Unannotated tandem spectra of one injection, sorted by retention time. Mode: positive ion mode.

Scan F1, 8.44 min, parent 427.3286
162.9462 20
217.0173 3
222.0204 5
232.9917 4
240.0305 2
264.2724 9
308.2114 4
324.3124 3
418.3228 22
427.3253 100

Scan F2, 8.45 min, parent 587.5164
59.0632 28
195.0377 68
313.2645 25
314.2793 4
552.5162 76
579.5066 22
579.5412 33
587.5077 100

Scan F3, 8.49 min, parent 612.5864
264.2685 24
313.2728 33
339.2860 42
357.0644 4
577.5182 100
594.5922 9
594.6073 2
595.5334 16

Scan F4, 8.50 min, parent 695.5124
295.1945 9
313.2068 3
323.2274 12
341.2338 4
379.2546 3
579.5361 2
580.5350 40
635.4896 31
653.5204 2
695.5105 100

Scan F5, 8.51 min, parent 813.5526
184.0735 100
217.0179 60
264.2706 3
615.6210 3
619.5259 97
633.6419 9
795.6911 29
811.0601 3

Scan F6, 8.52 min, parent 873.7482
184.0731 20
815.6945 100
873.7517 13

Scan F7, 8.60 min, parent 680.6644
59.0629 14
383.3144 5
407.3162 4
495.2650 4
551.3302 4
575.5009 4
604.6007 4
607.3884 5
663.4498 18
680.6622 100

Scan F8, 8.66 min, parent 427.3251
118.9217 4
162.9455 10
217.0227 7
232.9805 7
264.2646 7
295.2036 10
337.8625 5
355.8719 6
418.3221 22
427.3267 100

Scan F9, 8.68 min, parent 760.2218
184.0731 53
281.0523 8
283.0480 3
372.0571 4
429.0874 4
431.0844 4
503.1113 3
504.1097 3
505.1055 9
760.2191 100

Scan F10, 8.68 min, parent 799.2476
59.0618 2
184.0734 4
217.0174 53
393.0352 3
411.0456 100
587.0657 5
605.0727 32
799.2495 25

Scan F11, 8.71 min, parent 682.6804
59.0625 24
264.2662 2
265.2711 2
609.3917 2
619.6221 3
624.6263 4
637.6302 3
647.5739 5
665.4547 3
682.6788 100

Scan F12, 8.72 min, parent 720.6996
59.0627 9
184.0723 5
369.3543 1
579.5360 23
605.5596 1
635.5318 3
635.5547 3
644.6483 6
661.5448 2
720.6932 100

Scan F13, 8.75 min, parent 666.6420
264.2679 31
311.2970 14
339.2878 17
369.3412 11
369.3549 16
618.6238 17
630.6124 26
631.5631 42
648.6290 90
666.6328 100

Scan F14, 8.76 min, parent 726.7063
59.0615 11
453.3540 7
453.3705 4
593.5225 1
667.4848 14
668.6102 4
668.6352 6
691.6041 6
708.5706 1
726.7032 100

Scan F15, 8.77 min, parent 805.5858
195.0342 100
341.3077 25
359.3119 25
360.3150 23
429.2496 43
430.2495 31
622.4803 39
746.4766 32
788.5575 42
805.5893 85

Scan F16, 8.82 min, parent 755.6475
59.0621 9
184.0700 2
635.4908 3
648.5408 5
670.6227 3
695.5142 17
696.5106 3
738.5869 2
738.6547 2
755.6435 100

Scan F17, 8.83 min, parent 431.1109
116.9688 16
134.9795 4
152.9874 3
195.0351 67
237.0832 100
431.1107 9

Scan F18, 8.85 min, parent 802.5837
184.0730 69
185.0770 8
267.2691 9
341.3050 48
359.3152 71
427.2494 100
483.3815 21
784.6588 6
785.5582 14
802.5771 19

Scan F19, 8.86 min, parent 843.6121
59.0615 7
184.0734 26
217.0177 66
218.0206 20
647.5593 8
648.5618 27
649.5645 100
723.5419 18
724.5513 10
785.6018 16

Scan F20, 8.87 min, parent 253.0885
59.0629 44
88.9371 2
114.9528 2
116.9680 71
134.9786 6
152.9882 3
195.0359 100
253.0891 10

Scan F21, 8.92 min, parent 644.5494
341.3057 12
342.3091 23
343.3123 16
607.5671 7
608.5688 12
609.5697 100
627.5826 4

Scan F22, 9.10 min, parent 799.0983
217.0181 53
393.0358 3
411.0473 100
587.0612 4
605.0742 35
799.1005 19

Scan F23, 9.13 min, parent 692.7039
59.0621 13
369.3484 2
393.3274 2
577.5111 2
632.5808 2
634.6522 3
657.3452 2
657.5673 2
674.6567 3
692.7004 100

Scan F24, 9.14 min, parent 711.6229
59.0619 24
440.3736 3
493.4216 5
494.4245 9
522.4523 3
635.6539 2
648.6656 2
653.6740 2
676.6231 4
711.6176 100

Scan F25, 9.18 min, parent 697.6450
59.0623 100
341.3008 19
369.3568 19
370.3573 13
581.5501 14
582.5430 87
652.6612 22
662.6230 19
679.6740 23
679.6951 20

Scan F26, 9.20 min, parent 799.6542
184.0719 14
217.0172 19
218.0216 3
411.0465 25
412.0492 6
501.4853 2
605.0728 5
606.0826 4
781.7153 8
799.6587 100

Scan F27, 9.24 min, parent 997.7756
429.3724 67
430.3793 16
445.3683 26
488.4333 7
503.4288 2
504.4262 4
685.6169 2
803.6683 2
935.6318 3
997.7812 100

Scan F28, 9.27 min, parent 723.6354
59.0626 13
323.2287 3
424.3940 4
564.5096 3
608.5660 5
663.5181 6
664.6559 5
665.6395 3
706.5062 10
723.6352 100

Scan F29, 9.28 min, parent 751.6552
59.0638 12
323.2232 15
323.2383 3
341.2382 5
351.2628 19
369.2663 4
439.3847 3
519.4369 9
691.5576 53
751.6469 100

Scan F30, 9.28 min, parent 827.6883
59.0628 3
184.0726 11
487.2121 2
633.5682 2
680.6145 3
681.6169 5
767.5732 7
769.6234 2
810.6456 2
827.6847 100

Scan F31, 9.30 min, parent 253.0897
59.0631 46
88.9374 2
114.9534 2
116.9686 65
134.9791 6
152.9888 3
195.0362 100
253.0889 12

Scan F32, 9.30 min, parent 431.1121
116.9692 15
134.9781 2
195.0361 59
237.0825 100
431.1156 8

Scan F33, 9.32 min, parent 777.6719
59.0631 11
195.0347 1
549.4909 1
571.4617 2
578.5261 1
660.6682 1
777.6699 100

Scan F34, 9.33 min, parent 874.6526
217.0176 49
680.6184 100
874.6492 92

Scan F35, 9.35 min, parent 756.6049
100.1135 1
184.0732 4
337.2405 15
355.2516 4
397.2979 2
416.3106 2
636.5305 1
696.5850 27
714.5826 1
756.6016 100

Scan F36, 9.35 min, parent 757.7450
83.0865 2
100.1137 28
184.0738 3
337.2394 8
338.2452 6
355.2583 2
675.5878 71
695.3263 2
697.5870 27
757.7399 100

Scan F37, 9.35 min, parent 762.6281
463.3777 12
465.3942 31
467.4092 25
491.4091 10
517.4240 27
519.4421 10
545.4562 34
601.5207 14
680.6210 100
745.6355 10

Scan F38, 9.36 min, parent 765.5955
467.4067 2
580.5339 5
680.6158 100
683.6287 5
703.6096 7
765.5982 97

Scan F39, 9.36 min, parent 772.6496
161.1314 3
184.0724 3
473.3543 3
499.3783 15
501.3891 13
527.4091 3
547.7117 1
549.4840 65
680.6279 1
772.6406 100

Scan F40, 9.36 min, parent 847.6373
59.0650 3
116.9684 4
184.0716 3
195.0360 100
429.3715 5
430.3752 3
431.3755 5
680.6238 13
789.6116 7
847.6367 54

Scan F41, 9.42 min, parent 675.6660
360.3517 18
640.6260 100
658.6384 2
675.6611 6

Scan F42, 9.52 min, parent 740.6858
439.3781 14
440.3807 42
441.3853 31
468.4114 5
469.4132 7
494.4283 8
495.4359 11
521.4536 15
522.4583 75
523.4628 100

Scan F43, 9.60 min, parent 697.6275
59.0628 12
161.1333 1
370.3488 3
581.5525 4
582.5392 13
662.6006 4
662.6584 1
663.6252 2
680.4164 1
697.6270 100

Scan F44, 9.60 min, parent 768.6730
151.0750 59
184.0737 78
467.4134 47
468.4159 45
519.4401 63
521.4449 54
547.4641 91
550.4871 72
551.4834 46
751.6446 100

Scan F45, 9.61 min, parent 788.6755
184.0739 11
467.4083 4
489.3932 3
521.4563 5
549.4865 5
575.5039 4
577.5201 3
703.6176 20
771.6442 3
788.6666 100

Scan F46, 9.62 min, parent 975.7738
59.0621 2
253.0970 3
577.5076 5
781.5903 8
781.6179 2
781.6384 11
890.7034 3
893.5657 3
915.6920 2
975.7695 100

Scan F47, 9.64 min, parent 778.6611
221.0482 13
237.0422 6
461.2919 5
473.3262 15
491.3350 12
507.4356 7
725.6094 8
743.6183 90
761.6307 20
778.6656 100

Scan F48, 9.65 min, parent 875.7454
59.0619 4
116.9671 2
195.0357 42
578.5312 1
601.5196 1
602.5143 2
705.6315 2
758.7534 2
793.6492 1
875.7394 100

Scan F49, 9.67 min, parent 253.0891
59.0627 43
88.9371 2
114.9512 3
116.9681 77
134.9781 6
152.9887 3
195.0370 100
253.0916 12

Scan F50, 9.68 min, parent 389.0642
116.9678 27
134.9776 3
195.0358 100
371.0546 21
389.0648 6

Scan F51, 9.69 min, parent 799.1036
217.0177 57
411.0463 100
587.0645 4
605.0740 30
795.6483 5
799.1011 20

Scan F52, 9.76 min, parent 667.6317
59.0625 32
195.0372 2
237.0706 6
312.2950 5
367.3407 8
368.3341 4
369.3446 4
370.3561 15
473.3139 3
667.6332 100

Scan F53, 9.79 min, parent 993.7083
116.9673 4
195.0357 100
646.4789 3
647.5028 10
648.5043 25
823.6840 4
847.6862 3
848.7069 3
933.6475 3
976.7437 6

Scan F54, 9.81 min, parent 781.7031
59.0627 20
598.4847 1
722.4731 1
722.5063 1
746.6239 1
779.1727 1
781.7004 100

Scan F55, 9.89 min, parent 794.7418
495.4357 55
496.4431 70
497.4475 66
520.4436 63
521.4474 78
523.4624 33
548.4742 36
549.4777 50
576.5063 62
577.5104 100

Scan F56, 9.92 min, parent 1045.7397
116.9655 4
195.0358 100
809.6619 7
851.7073 3
875.6849 7
900.7134 4
924.7287 7
973.7043 6
985.6614 3
1045.7402 79

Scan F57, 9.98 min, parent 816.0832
184.0728 100
490.5027 5
516.5140 13
517.4153 6
523.4571 4
549.4913 7
577.5204 10
758.5494 10
798.7517 5
799.6774 5

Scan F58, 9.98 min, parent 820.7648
520.4435 63
521.4503 93
522.4589 93
523.4632 100
547.4650 47
549.4777 43
575.4932 56
602.5202 45
603.5247 92
803.7018 42

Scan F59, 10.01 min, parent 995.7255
116.9684 5
195.0357 100
647.5027 12
648.5066 21
649.5196 18
650.5198 36
674.5144 4
697.5141 4
849.6846 3
978.7642 9

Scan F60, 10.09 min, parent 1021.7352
116.9666 4
195.0361 100
676.5416 6
871.7665 4
875.7098 4
876.6895 6
901.7265 3
975.7216 2
1004.7684 3
1021.7438 84

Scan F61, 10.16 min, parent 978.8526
100.1131 59
575.5154 18
600.5142 15
623.5120 15
784.5855 100
925.7755 19
943.7827 51
961.7972 15
961.8804 18
975.6760 16

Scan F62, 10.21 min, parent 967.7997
429.3731 5
430.3761 11
431.3822 9
488.4311 3
489.4378 3
490.4401 3
577.5181 15
578.5204 19
950.7892 6
967.8096 100

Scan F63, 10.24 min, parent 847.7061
547.4713 55
548.4744 80
549.4860 75
550.4888 100
573.4869 57
574.4897 91
575.5018 53
576.5046 85
601.5181 43
602.5214 85

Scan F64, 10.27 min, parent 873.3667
573.4869 43
574.4908 30
575.5009 100
576.5046 55
577.5174 23
599.5016 79
600.5060 50
601.5179 27
602.5213 22
856.7453 41

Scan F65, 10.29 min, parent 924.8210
429.3723 40
576.5061 71
577.5111 79
578.5220 51
579.5251 46
602.5214 39
603.5251 44
625.5134 53
627.5318 91
907.7678 100

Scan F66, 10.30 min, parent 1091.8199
195.0352 15
237.0835 100
903.7485 5
927.7289 3
996.5043 2
1074.7139 3
1091.8142 20

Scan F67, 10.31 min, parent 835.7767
535.4711 39
536.4733 69
537.4868 45
538.4898 79
550.4888 42
561.4853 52
562.4893 100
564.5060 57
575.5018 42
576.5041 95

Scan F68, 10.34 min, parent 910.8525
563.5012 27
589.5165 100
611.5018 23
613.5153 21
623.5012 21
625.5173 16
630.6164 12
828.7089 27
892.8434 64
893.7556 44

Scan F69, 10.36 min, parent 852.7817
549.4841 6
550.4927 6
551.4949 18
552.4957 17
553.4996 9
577.5144 12
578.5120 12
579.5179 12
580.5258 7
852.7780 100

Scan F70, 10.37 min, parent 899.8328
576.5064 44
577.5179 60
578.5211 94
599.5025 58
600.5057 100
601.5179 56
602.5209 98
604.5374 37
626.5215 59
882.7605 93

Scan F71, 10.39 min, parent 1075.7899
116.9681 5
195.0358 91
880.7334 3
881.7475 11
1075.7832 100

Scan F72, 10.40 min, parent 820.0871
184.0769 18
495.4373 25
523.4720 100
547.4694 43
549.4878 30
551.5020 37
575.4993 51
575.5218 21
577.5154 23
802.7836 18

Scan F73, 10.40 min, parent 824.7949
523.4700 28
524.4748 66
525.4780 66
549.4869 26
550.4907 82
551.4943 100
552.5057 17
553.5082 19
578.5215 47
579.5247 64

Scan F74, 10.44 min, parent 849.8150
549.4859 56
550.4886 79
551.5016 36
552.5044 58
575.5009 69
576.5038 100
577.5165 32
578.5198 59
603.5334 15
604.5368 37

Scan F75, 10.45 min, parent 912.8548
607.8519 23
608.8578 99
609.8651 100
610.8705 88
611.8771 53
612.8837 33
613.5197 28
615.5353 30
894.8615 58
895.7717 35

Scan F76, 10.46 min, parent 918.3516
611.9034 5
612.8845 32
613.8895 100
614.8976 31
615.8964 3
915.4026 3
918.3480 64

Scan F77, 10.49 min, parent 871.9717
252.2652 20
572.5634 82
574.4997 46
575.5007 70
598.4947 34
598.6064 30
599.4974 56
600.6093 31
813.6490 20
854.7280 100

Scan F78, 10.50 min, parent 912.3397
601.5150 10
603.5320 10
607.8527 82
608.8585 100
609.8653 86
610.8715 65
611.8765 47
612.8819 29
613.8906 11
894.8575 21

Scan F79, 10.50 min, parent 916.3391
59.0631 2
610.8709 12
611.8764 88
612.8835 83
613.8895 40
614.8910 5
916.3349 100

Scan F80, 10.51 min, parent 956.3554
59.0625 7
100.1130 1
577.5189 1
603.5339 1
610.8593 1
611.8765 4
612.8786 4
613.8900 2
953.2917 1
956.3538 100

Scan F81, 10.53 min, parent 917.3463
611.8777 12
612.8824 94
613.8900 66
614.8923 8
917.3401 100

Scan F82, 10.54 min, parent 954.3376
59.0632 6
604.5347 7
606.5367 7
628.5343 7
653.5588 6
654.5524 20
656.5659 7
760.5789 7
936.8152 16
954.3446 100

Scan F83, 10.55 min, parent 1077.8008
116.9682 5
195.0362 99
1077.7960 100

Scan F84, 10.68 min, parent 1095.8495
195.0361 16
237.0824 100
855.7186 2
881.7280 2
931.7688 4
1000.7864 3
1030.8472 6
1060.8860 6
1095.8387 12

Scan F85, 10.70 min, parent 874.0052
573.4881 25
574.4899 44
574.5944 52
575.5028 77
576.5048 100
577.5135 31
599.4990 44
600.5065 71
601.5203 47
856.7534 45

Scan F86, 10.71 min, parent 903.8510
578.5217 8
601.5187 19
602.5223 36
603.5339 65
604.5365 100
605.5503 17
606.5529 34
629.5498 6
630.5536 15
886.7921 15

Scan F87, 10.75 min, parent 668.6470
147.1165 2
161.1318 3
369.3517 41
370.3550 100
371.3585 72

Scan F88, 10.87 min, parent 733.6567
59.0627 31
184.0707 11
184.0807 5
185.0798 6
369.3487 3
733.6593 100

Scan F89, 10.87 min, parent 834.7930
535.5071 20
537.5208 50
549.4819 13
561.5213 73
563.5404 31
575.5052 19
577.5182 57
589.5630 12
817.7522 20
834.7852 100

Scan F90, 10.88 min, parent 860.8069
561.5250 30
563.5408 49
565.5551 6
575.4986 9
577.5185 5
587.5353 51
589.5588 12
601.5236 8
843.7736 16
860.7981 100

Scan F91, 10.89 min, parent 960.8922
100.1124 5
415.3581 1
645.5205 3
659.5859 1
661.5989 1
673.5167 5
737.6417 23
925.7805 2
943.8059 14
960.8802 100

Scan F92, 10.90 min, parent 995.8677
59.0627 2
578.5331 2
674.6127 2
910.7872 77
935.8019 3
937.7988 2
978.8412 3
978.8739 2
995.8728 100

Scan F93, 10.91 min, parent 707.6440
59.0634 31
184.0697 1
370.3561 1
383.3671 14
384.3698 17
410.3941 1
647.5531 2
690.5867 3
705.3482 2
707.6400 100

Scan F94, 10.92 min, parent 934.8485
603.5322 6
604.5313 8
605.5403 11
631.5648 5
632.5665 2
633.5751 6
634.5832 14
635.5846 15
917.8268 2
934.8620 100

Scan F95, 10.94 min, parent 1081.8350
116.9691 4
184.0714 2
195.0359 86
1081.8300 100

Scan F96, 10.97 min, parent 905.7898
577.5187 8
578.5201 14
603.5334 27
604.5367 57
605.5487 50
606.5518 100
608.5689 6
631.5640 8
632.5685 18
888.8043 4

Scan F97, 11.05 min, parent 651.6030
81.0706 2
189.1643 1
195.0385 2
243.2090 3
349.3108 2
363.3233 27
369.3528 35
375.3316 4
389.3410 2
651.6047 100

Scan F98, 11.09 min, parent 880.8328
579.5320 100
607.5635 69
880.8272 86

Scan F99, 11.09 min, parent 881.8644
579.5328 55
580.5364 100
607.5635 28
608.5677 61

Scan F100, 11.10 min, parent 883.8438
553.5143 1
579.5312 4
580.5351 15
581.5392 22
582.5424 16
607.5679 2
608.5698 7
609.5693 12
610.5712 11
883.8372 100

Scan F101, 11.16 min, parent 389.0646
116.9682 26
134.9782 4
152.9898 2
195.0359 100
371.0553 18
389.0641 7

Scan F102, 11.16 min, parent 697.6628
59.0631 100
311.2976 5
328.2907 7
329.2285 5
580.5316 5
582.5403 40
582.5587 19
680.4225 3
680.6581 10
697.6724 66

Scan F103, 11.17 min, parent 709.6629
59.0622 39
383.3623 9
384.3716 10
709.6582 100

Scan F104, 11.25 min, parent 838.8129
523.4754 3
537.5182 23
551.5003 13
565.5543 100
579.5240 6
579.5484 4
593.5773 13
779.6114 7
821.7986 14
838.8130 48

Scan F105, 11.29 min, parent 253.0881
59.0630 41
114.9524 3
116.9682 68
134.9784 6
195.0358 100
253.0884 12

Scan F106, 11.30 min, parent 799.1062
217.0175 60
393.0345 4
411.0446 100
587.0693 3
605.0714 31
799.1024 19

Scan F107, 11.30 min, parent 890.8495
575.4933 7
589.5494 8
591.5662 61
593.5832 41
603.5305 9
617.5817 49
619.6051 14
645.6141 17
873.8238 10
890.8450 100

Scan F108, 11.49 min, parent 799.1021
217.0175 57
393.0360 3
411.0458 100
587.0647 4
605.0730 33
799.1010 19

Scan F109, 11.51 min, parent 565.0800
116.9681 2
195.0355 25
268.9504 2
310.9934 5
329.0061 12
353.0413 3
371.0536 100
565.0811 8

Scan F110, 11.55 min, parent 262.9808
101.0104 9
101.9496 15
104.9925 56
142.9758 10
161.0376 6
162.0071 14
195.0359 6
203.0364 7
203.0793 16
262.9810 100

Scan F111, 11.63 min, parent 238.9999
59.0520 5
105.0339 16
116.9669 27
117.9713 13
163.0753 30
180.9721 7
195.0386 4
196.0392 11
197.0395 26
239.0002 100

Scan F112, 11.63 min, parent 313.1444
91.0551 81
105.0292 8
121.0280 6
144.9844 10
149.0229 100
205.0878 27
226.9799 12
269.0359 34
296.1951 12
313.1457 10

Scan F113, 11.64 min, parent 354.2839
59.0532 10
87.0463 7
101.0995 5
103.0753 37
163.1333 7
175.1317 22
208.9849 6
233.9865 7
269.0035 5
354.2853 100

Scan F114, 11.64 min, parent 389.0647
116.9678 25
134.9788 4
195.0356 100
371.0519 22
389.0640 7

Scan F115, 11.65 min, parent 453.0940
217.0172 31
259.0643 100
453.0922 30

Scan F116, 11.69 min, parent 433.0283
186.9958 5
195.0369 13
217.0170 12
237.0862 6
239.0000 100
239.0884 9
268.9983 13
314.9832 6
347.9607 5
433.0257 35

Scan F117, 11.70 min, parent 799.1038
217.0180 54
393.0356 3
411.0471 100
587.0698 4
605.0736 33
799.1049 20

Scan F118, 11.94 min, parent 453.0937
217.0176 30
259.0643 100
453.0929 27

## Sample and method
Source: Homo sapiens
Clinical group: healthy control
Method: positive mode QTOF
Material: fasted plasma
Study: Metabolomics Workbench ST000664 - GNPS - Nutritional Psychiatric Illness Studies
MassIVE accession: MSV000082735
